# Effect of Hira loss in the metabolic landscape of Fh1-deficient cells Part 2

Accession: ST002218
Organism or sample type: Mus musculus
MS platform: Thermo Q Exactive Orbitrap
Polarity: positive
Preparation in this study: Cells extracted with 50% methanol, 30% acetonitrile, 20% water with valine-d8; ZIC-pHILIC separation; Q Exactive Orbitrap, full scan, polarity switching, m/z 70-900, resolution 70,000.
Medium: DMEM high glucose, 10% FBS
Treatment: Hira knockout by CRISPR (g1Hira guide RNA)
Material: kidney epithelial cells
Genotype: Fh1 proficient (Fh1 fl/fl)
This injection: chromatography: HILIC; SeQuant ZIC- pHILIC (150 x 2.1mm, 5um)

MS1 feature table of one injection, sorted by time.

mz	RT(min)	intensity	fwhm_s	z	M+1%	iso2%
234.133	2.68	1.1e5	14	-	-	-
129.102	2.68	1.1e5	9	-	-	-
211.144	2.68	1.0e5	15	-	-	-
168.066	2.70	7.4e5	5	-	-	-
150.055	2.70	4.8e5	5	-	-	-
254.160	2.70	3.6e5	5	-	-	-
82.053	2.70	3.0e5	55	-	-	-
121.040	2.70	2.4e5	6	-	-	-
505.221	2.70	1.7e5	6	-	-	-
261.144	2.70	1.7e5	67	-	-	-
244.154	2.70	1.1e5	6	-	-	-
128.107	2.70	1.0e5	28	-	-	-
186.112	2.70	9.6e4	42	-	-	-
171.078	2.72	8.4e5	6	-	-	-
124.076	2.72	6.0e5	5	-	-	-
128.071	2.72	2.1e5	25	-	-	-
229.061	2.72	1.7e5	6	-	-	-
369.351	2.72	1.6e5	21	-	-	-
138.055	2.72	1.4e5	6	-	-	-
130.159	2.72	1.2e5	63	-	-	-
88.076	2.75	7.5e5	19	-	-	-
90.091	2.75	4.2e5	29	-	-	-
342.202	2.75	3.8e5	32	-	-	-
95.060	2.75	3.3e5	39	-	-	-
203.103	2.75	2.8e5	6	-	-	-
172.097	2.75	2.5e5	30	-	-	-
266.138	2.75	2.5e5	5	-	-	-
212.083	2.75	2.1e5	14	-	-	-
99.055	2.75	1.9e5	62	-	-	-
80.049	2.75	1.0e5	14	-	-	-
157.170	2.77	3.0e5	51	-	-	-
286.201	2.77	1.1e5	20	-	-	-
137.046	2.79	1.6e5	8	-	-	-
109.076	2.79	1.1e5	15	-	-	-
212.127	2.81	1.4e5	20	-	-	-
232.190	2.81	9.8e4	5	-	-	-
79.021	2.85	9.9e5	38	-	-	-
88.076	2.85	7.6e5	9	-	-	-
305.303	2.85	4.7e5	21	1	12	-
100.112	2.85	2.3e5	61	-	-	-
160.097	2.85	2.1e5	28	-	-	-
200.172	2.85	1.8e5	92	-	-	-
129.139	2.85	1.4e5	32	-	-	-
215.023	2.85	1.2e5	52	-	-	-
309.326	2.85	1.2e5	27	-	-	-
98.984	2.87	5.9e5	19	-	-	-
212.105	2.87	3.3e5	39	-	-	-
377.145	2.87	1.8e5	11	-	-	-
151.061	2.89	1.5e5	10	-	-	-
208.118	2.91	1.9e5	10	-	-	-
212.085	2.93	3.1e5	16	-	-	-
486.281	2.93	1.5e5	42	-	-	-
283.103	2.93	1.1e5	13	-	-	-
220.132	2.96	2.1e5	10	-	-	-
220.029	2.96	1.3e5	9	-	-	-
220.100	2.96	1.1e5	5	-	-	-
277.199	2.96	9.9e4	14	-	-	-
202.107	2.98	1.2e6	10	1	11	-
212.104	2.98	2.6e5	20	-	-	-
221.115	2.98	2.0e5	10	-	-	-
134.027	3.00	1.1e6	9	1	5	-
453.188	3.00	8.0e5	13	1	19	-
461.210	3.00	5.1e5	8	1	24	-
184.097	3.00	4.6e5	10	-	-	-
258.074	3.00	2.7e5	10	-	-	-
323.181	3.00	2.6e5	11	-	-	-
480.232	3.00	1.2e5	11	-	-	-
191.048	3.00	1.2e5	9	-	-	-
275.258	3.00	1.1e5	47	-	-	-
88.076	3.02	6.2e5	23	-	-	-
390.223	3.02	1.2e5	9	-	-	-
264.082	3.02	1.0e5	10	-	-	-
475.169	3.02	1.0e5	10	-	-	-
405.201	3.04	1.7e5	43	-	-	-
175.108	3.04	1.0e5	20	-	-	-
369.152	3.08	1.0e5	43	-	-	-
98.984	3.10	5.8e5	6	-	-	-
162.112	3.10	1.3e5	15	-	-	-
212.062	3.10	1.2e5	9	-	-	-
114.091	3.13	1.1e6	8	-	-	-
268.104	3.13	7.2e5	11	-	-	-
132.065	3.13	3.9e5	13	-	-	-
90.055	3.13	2.1e5	18	-	-	-
216.066	3.13	2.0e5	52	-	-	-
238.165	3.13	9.7e4	33	-	-	-
479.192	3.13	9.6e4	10	-	-	-
251.077	3.15	3.1e5	9	-	-	-
162.076	3.15	3.0e5	28	-	-	-
137.046	3.15	2.2e5	10	-	-	-
182.056	3.15	1.3e5	10	-	-	-
164.092	3.15	9.6e4	14	-	-	-
176.092	3.17	2.1e5	14	-	-	-
197.128	3.17	1.1e5	15	-	-	-
207.113	3.19	9.9e5	13	-	-	-
165.076	3.19	5.5e5	10	1	11	-
315.158	3.19	5.0e5	44	1	15	-
112.051	3.19	2.5e5	13	-	-	-
138.066	3.19	2.4e5	23	-	-	-
258.108	3.19	2.0e5	13	-	-	-
180.077	3.19	1.3e5	10	-	-	-
425.214	3.19	1.2e5	38	-	-	-
147.065	3.19	1.1e5	11	-	-	-
182.102	3.21	4.3e5	10	-	-	-
409.175	3.21	1.7e5	11	1	30	-
281.295	3.21	1.4e5	28	-	-	-
114.091	3.23	1.1e6	5	-	-	-
146.081	3.23	5.3e5	14	-	-	-
212.078	3.23	1.4e5	5	-	-	-
187.058	3.23	1.3e5	11	-	-	-
173.128	3.25	1.1e6	19	1	13	-
171.076	3.25	5.2e5	15	-	-	-
215.139	3.27	4.3e5	11	1	17	-
158.081	3.27	2.8e5	44	-	-	-
126.066	3.27	1.7e5	15	-	-	-
223.096	3.27	9.9e4	10	-	-	-
220.182	3.27	9.7e4	11	-	-	-
347.149	3.29	6.2e5	10	1	16	-
98.984	3.29	5.6e5	11	-	-	-
137.059	3.29	4.6e5	11	-	-	-
246.144	3.29	1.2e5	24	-	-	-
96.044	3.31	1.3e5	11	-	-	-
115.075	3.31	1.2e5	42	-	-	-
106.086	3.31	1.1e5	14	-	-	-
506.296	3.31	1.0e5	47	-	-	-
102.128	3.34	1.1e6	6	-	-	-
114.055	3.34	5.8e5	10	-	-	-
247.227	3.34	9.9e4	18	-	-	-
521.336	3.34	9.8e4	27	-	-	-
167.107	3.36	1.1e5	20	-	-	-
114.032	3.38	1.0e5	11	-	-	-
98.984	3.40	6.2e5	5	-	-	-
120.066	3.40	1.7e5	57	-	-	-
186.124	3.40	1.2e5	52	-	-	-
241.154	3.42	8.2e5	235	-	-	-
138.055	3.42	1.1e5	14	-	-	-
144.102	3.42	1.1e5	19	-	-	-
440.067	3.44	1.3e5	9	-	-	-
115.087	3.44	1.2e5	11	-	-	-
115.063	3.46	7.8e5	11	-	-	-
136.048	3.46	5.8e5	11	-	-	-
88.076	3.46	4.6e5	5	-	-	-
352.198	3.46	3.5e5	11	-	-	-
496.276	3.46	1.5e5	11	-	-	-
347.136	3.46	1.4e5	11	-	-	-
86.071	3.46	1.3e5	10	-	-	-
442.064	3.46	1.3e5	9	-	-	-
332.999	3.48	3.1e5	119	-	-	-
132.102	3.50	8.1e5	10	-	-	-
158.117	3.50	4.3e5	14	-	-	-
302.305	3.50	3.7e5	30	1	24	-
307.143	3.50	2.8e5	11	-	-	-
229.155	3.50	2.3e5	14	-	-	-
180.159	3.50	1.3e5	117	-	-	-
146.118	3.50	1.2e5	9	-	-	-
125.107	3.50	1.1e5	51	-	-	-
370.233	3.50	1.0e5	51	-	-	-
141.066	3.53	1.2e6	13	1	8	-
166.072	3.53	7.1e5	9	1	5	-
114.071	3.53	3.4e5	11	-	-	-
137.046	3.53	2.9e5	13	-	-	-
242.158	3.53	1.2e5	48	-	-	-
427.154	3.53	1.2e5	6	-	-	-
408.368	3.53	9.7e4	19	-	-	-
118.065	3.55	8.1e5	5	-	-	-
300.289	3.55	7.3e5	25	1	27	-
98.984	3.55	6.4e5	9	-	-	-
294.154	3.55	2.7e5	14	-	-	-
189.073	3.55	1.6e5	9	-	-	-
212.179	3.55	1.6e5	23	-	-	-
91.054	3.55	1.0e5	10	-	-	-
88.076	3.57	5.1e5	15	-	-	-
734.564	3.57	1.7e5	19	-	-	-
425.178	3.57	1.1e5	23	-	-	-
380.174	3.57	1.1e5	10	-	-	-
114.091	3.59	1.2e6	21	-	-	-
275.103	3.59	2.5e5	10	-	-	-
788.613	3.59	2.3e5	21	-	-	-
120.092	3.59	2.2e5	13	-	-	-
259.069	3.59	1.7e5	8	-	-	-
782.565	3.59	1.2e5	9	-	-	-
79.021	3.61	1.0e6	11	-	-	-
166.146	3.61	6.2e5	8	-	-	-
339.621	3.61	5.2e5	20	2	23	-
761.588	3.61	4.5e5	19	1	36	-
120.118	3.61	3.0e5	8	-	-	-
568.311	3.61	2.9e5	18	-	-	-
227.139	3.61	1.8e5	42	-	-	-
496.081	3.61	1.6e5	9	-	-	-
102.128	3.63	1.2e6	24	-	-	-
120.075	3.63	7.4e5	11	-	-	-
237.087	3.63	4.6e5	11	-	-	-
494.084	3.63	4.5e5	15	-	-	-
148.076	3.63	3.3e5	13	-	-	-
119.073	3.63	2.6e5	4	-	-	-
344.034	3.63	2.5e5	58	-	-	-
120.044	3.63	2.5e5	10	-	-	-
746.603	3.63	2.2e5	21	1	43	-
188.068	3.65	5.1e5	10	-	-	-
212.084	3.65	4.5e5	47	-	-	-
786.600	3.65	4.3e5	18	1	62	-
102.046	3.65	3.8e5	8	-	-	-
77.038	3.65	2.8e5	5	-	-	-
175.108	3.65	1.7e5	15	-	-	-
556.363	3.65	1.6e5	11	-	-	-
93.070	3.65	1.3e5	6	-	-	-
393.201	3.65	1.2e5	14	-	-	-
193.095	3.67	1.1e6	16	-	-	-
377.174	3.67	1.0e6	15	1	21	-
210.050	3.67	9.0e5	13	-	-	-
91.054	3.67	2.9e5	11	-	-	-
478.254	3.67	2.8e5	13	-	-	-
331.165	3.67	2.2e5	9	-	-	-
241.079	3.67	2.1e5	9	-	-	-
353.147	3.67	2.1e5	5	-	-	-
209.069	3.67	2.0e5	18	-	-	-
105.070	3.67	2.0e5	9	-	-	-
226.082	3.67	1.9e5	11	-	-	-
172.075	3.67	1.7e5	8	-	-	-
410.183	3.67	1.5e5	15	-	-	-
166.107	3.69	8.9e5	6	-	-	-
732.553	3.69	7.9e5	23	1	48	-
98.984	3.69	7.4e5	9	-	-	-
548.296	3.69	6.0e5	15	1	39	-
121.078	3.69	5.8e5	10	-	-	-
421.138	3.69	3.8e5	13	-	-	-
166.068	3.69	3.7e5	13	-	-	-
186.076	3.69	3.3e5	14	-	-	-
512.249	3.69	2.9e5	10	-	-	-
703.573	3.69	2.8e5	16	-	-	-
759.572	3.69	2.7e5	19	-	-	-
422.184	3.69	2.3e5	18	-	-	-
756.551	3.69	1.6e5	15	-	-	-
718.573	3.69	1.6e5	13	-	-	-
161.107	3.69	1.6e5	8	-	-	-
166.064	3.71	7.3e5	11	-	-	-
166.060	3.71	4.2e5	9	-	-	-
492.087	3.71	4.0e5	16	-	-	-
121.065	3.71	1.8e5	11	-	-	-
212.125	3.71	1.8e5	13	-	-	-
569.314	3.71	1.3e5	10	-	-	-
384.176	3.71	1.3e5	11	-	-	-
126.091	3.71	1.2e5	11	-	-	-
470.238	3.71	1.2e5	20	-	-	-
120.098	3.71	1.2e5	10	-	-	-
236.073	3.74	4.3e5	20	-	-	-
212.105	3.74	4.1e5	23	-	-	-
261.121	3.74	3.9e5	26	-	-	-
730.537	3.74	2.5e5	11	1	41	-
505.221	3.74	2.2e5	18	-	-	-
212.063	3.74	1.9e5	16	-	-	-
201.087	3.74	1.8e5	13	-	-	-
340.619	3.74	1.4e5	13	-	-	-
789.617	3.74	1.3e5	11	-	-	-
212.130	3.74	1.3e5	10	-	-	-
169.093	3.74	1.3e5	10	-	-	-
238.165	3.74	1.1e5	4	-	-	-
108.052	3.74	1.1e5	10	-	-	-
656.252	3.76	5.5e5	13	-	-	-
212.011	3.76	1.2e5	33	-	-	-
445.666	3.78	1.7e5	11	-	-	-
550.708	3.78	1.3e5	14	-	-	-
253.129	3.78	1.3e5	9	-	-	-
281.140	3.78	1.3e5	5	-	-	-
461.139	3.80	2.6e5	9	1	32	-
427.154	3.80	1.3e5	10	-	-	-
782.567	3.80	1.1e5	33	-	-	-
657.254	3.82	1.4e5	8	-	-	-
392.287	3.82	1.3e5	23	-	-	-
404.236	3.84	1.9e5	32	-	-	-
144.065	3.84	1.5e5	25	-	-	-
137.081	3.84	1.5e5	8	-	-	-
183.102	3.84	1.1e5	24	-	-	-
268.154	3.84	9.8e4	25	-	-	-
88.076	3.86	5.0e5	9	-	-	-
190.050	3.86	1.1e5	19	-	-	-
234.133	3.86	9.8e4	9	-	-	-
191.085	3.88	1.1e6	14	1	6	-
315.158	3.88	4.9e5	22	1	11	-
342.202	3.88	3.0e5	18	-	-	-
111.067	3.88	2.7e5	33	-	-	-
178.107	3.88	1.6e5	15	-	-	-
253.180	3.88	1.2e5	16	-	-	-
139.098	3.88	1.1e5	10	-	-	-
330.059	3.88	1.1e5	13	-	-	-
98.984	3.90	5.8e5	14	-	-	-
118.086	3.92	1.2e6	10	-	-	-
212.105	3.92	3.8e5	15	-	-	-
329.159	3.92	1.1e5	23	-	-	-
114.091	3.95	1.2e6	5	-	-	-
212.109	3.95	1.6e5	13	-	-	-
172.097	3.95	1.5e5	27	-	-	-
486.281	3.95	1.3e5	19	-	-	-
487.653	3.95	1.0e5	24	-	-	-
129.066	3.95	1.0e5	18	-	-	-
202.180	3.95	9.8e4	19	-	-	-
262.165	3.97	3.2e5	18	-	-	-
319.054	3.97	3.0e5	15	-	-	-
242.158	3.97	1.2e5	20	-	-	-
246.124	3.97	9.6e4	14	-	-	-
530.142	3.99	1.8e5	25	-	-	-
159.028	3.99	1.5e5	15	-	-	-
148.097	4.01	1.2e6	10	1	8	-
275.258	4.01	1.2e5	23	-	-	-
114.091	4.03	1.2e6	6	-	-	-
102.091	4.03	5.3e5	165	-	-	-
144.102	4.03	4.7e5	16	-	-	-
161.092	4.03	2.1e5	22	-	-	-
268.140	4.03	1.4e5	13	-	-	-
201.123	4.03	1.4e5	19	-	-	-
264.124	4.03	1.0e5	18	-	-	-
228.098	4.05	5.9e5	16	1	16	-
88.076	4.05	5.8e5	11	-	-	-
167.163	4.05	1.7e5	13	-	-	-
170.081	4.05	1.4e5	9	-	-	-
246.133	4.05	1.2e5	22	-	-	-
384.221	4.05	9.9e4	38	-	-	-
159.113	4.07	5.4e5	16	-	-	-
179.048	4.07	1.7e5	15	-	-	-
186.124	4.07	1.2e5	25	-	-	-
785.586	4.07	1.0e5	8	-	-	-
247.227	4.07	1.0e5	20	-	-	-
146.081	4.09	1.2e5	28	-	-	-
212.067	4.09	1.2e5	11	-	-	-
394.353	4.09	1.1e5	16	-	-	-
704.521	4.09	1.1e5	23	-	-	-
132.060	4.11	3.0e5	5	-	-	-
142.086	4.11	2.4e5	40	-	-	-
439.185	4.11	2.1e5	11	-	-	-
212.078	4.11	1.1e5	18	-	-	-
188.111	4.11	1.0e5	18	-	-	-
444.270	4.14	2.7e5	49	-	-	-
76.076	4.14	1.6e5	20	-	-	-
212.010	4.14	1.4e5	23	-	-	-
244.118	4.14	1.1e5	5	-	-	-
87.100	4.16	1.2e6	6	-	-	-
124.087	4.16	7.1e5	129	-	-	-
288.225	4.16	1.4e5	47	-	-	-
784.583	4.16	1.4e5	27	-	-	-
154.086	4.18	1.6e5	23	-	-	-
212.063	4.18	1.5e5	13	-	-	-
180.102	4.18	1.1e5	24	-	-	-
332.331	4.18	9.6e4	21	-	-	-
134.081	4.20	9.8e4	5	-	-	-
198.087	4.22	3.0e5	16	-	-	-
215.023	4.22	1.4e5	14	-	-	-
164.136	4.22	1.3e5	43	-	-	-
303.056	4.24	2.4e5	15	-	-	-
350.192	4.24	2.4e5	14	-	-	-
257.053	4.24	1.7e5	10	-	-	-
87.093	4.24	1.4e5	10	-	-	-
106.086	4.24	1.2e5	11	-	-	-
810.597	4.24	1.1e5	20	-	-	-
132.096	4.26	7.8e5	21	1	14	8
132.113	4.26	3.2e5	8	-	-	-
184.060	4.26	2.0e5	8	-	-	-
424.186	4.26	1.9e5	9	-	-	-
596.189	4.26	1.5e5	18	-	-	-
415.133	4.26	1.4e5	6	-	-	-
86.075	4.26	1.2e5	11	-	-	-
133.099	4.28	9.4e5	15	1	7	-
132.117	4.28	8.2e5	6	-	-	-
132.088	4.28	5.6e5	6	-	-	-
129.102	4.28	4.1e5	15	-	-	-
385.101	4.28	3.6e5	19	-	-	-
132.083	4.28	3.4e5	14	-	-	-
174.014	4.28	2.8e5	21	-	-	-
86.100	4.28	1.7e5	15	-	-	-
202.071	4.28	1.4e5	13	-	-	-
325.038	4.28	1.2e5	15	-	-	-
371.217	4.28	1.1e5	16	-	-	-
425.178	4.28	1.1e5	10	-	-	-
422.184	4.30	2.5e5	11	-	-	-
452.167	4.30	2.1e5	14	-	-	-
191.103	4.30	1.9e5	15	-	-	-
436.254	4.30	1.7e5	35	-	-	-
204.113	4.30	1.5e5	14	-	-	-
354.036	4.30	1.1e5	16	-	-	-
519.291	4.30	1.1e5	38	-	-	-
297.159	4.30	1.1e5	16	-	-	-
175.133	4.30	9.7e4	44	-	-	-
94.065	4.32	1.6e5	28	-	-	-
187.108	4.35	9.3e5	32	-	-	-
132.144	4.35	5.3e5	14	-	-	-
217.118	4.35	4.5e5	28	-	-	-
478.265	4.35	3.7e5	50	-	-	-
86.098	4.35	2.6e5	13	-	-	-
216.066	4.35	2.2e5	24	-	-	-
160.097	4.35	1.8e5	49	-	-	-
84.044	4.35	1.8e5	21	-	-	-
132.126	4.35	1.2e5	15	-	-	-
652.410	4.35	1.0e5	13	-	-	-
147.080	4.35	1.0e5	18	-	-	-
244.118	4.35	1.0e5	19	-	-	-
209.092	4.37	5.4e5	14	-	-	-
98.984	4.37	5.3e5	14	-	-	-
212.085	4.37	4.5e5	92	-	-	-
150.058	4.37	3.7e5	9	-	-	-
118.081	4.37	2.1e5	5	-	-	-
293.196	4.37	9.9e4	14	-	-	-
145.049	4.39	2.7e5	11	-	-	-
